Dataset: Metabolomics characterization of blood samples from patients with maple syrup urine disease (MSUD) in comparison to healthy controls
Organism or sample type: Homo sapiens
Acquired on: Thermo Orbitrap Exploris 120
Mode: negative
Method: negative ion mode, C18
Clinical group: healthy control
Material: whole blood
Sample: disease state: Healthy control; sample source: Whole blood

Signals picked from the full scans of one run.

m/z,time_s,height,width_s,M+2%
771.481,164,5.7e4,3,-
892.591,164,5.6e4,2,-
808.513,164,5.2e4,3,-
495.369,164,5.2e4,6,-
703.552,164,5.8e4,4,-
568.399,164,2.6e5,3,-
386.328,164,1.3e5,4,-
507.381,164,5.7e4,6,-
884.529,165,2.2e5,14,-
554.383,165,5.8e4,4,-
128.960,165,5.8e4,11,-
870.549,165,5.2e4,6,-
618.414,165,2.5e5,4,-
833.611,165,9.9e4,10,-
838.524,165,2.1e5,15,-
397.332,165,1.6e5,5,-
369.301,165,1.3e5,4,-
794.583,165,1.2e5,6,-
673.472,165,9.4e4,8,-
580.495,165,7.8e4,5,-
821.642,165,5.4e4,4,-
94.286,165,8.4e4,8,-
478.362,165,6.0e4,4,-
280.236,165,5.4e4,3,-
932.587,166,8.9e4,4,-
466.330,166,6.9e5,3,-
594.511,166,1.7e5,7,-
312.299,166,9.9e4,12,-
529.426,166,9.5e4,8,-
568.495,166,9.0e4,9,-
550.456,166,6.6e4,8,-
779.580,166,3.4e5,19,-
575.468,166,3.2e5,9,-
622.373,166,2.4e5,3,-
415.322,166,6.9e4,2,-
423.385,166,6.9e4,5,-
118.036,166,5.9e4,1,-
105.017,166,6.1e5,2,-
840.539,166,4.2e5,10,-
847.627,166,3.6e5,17,-
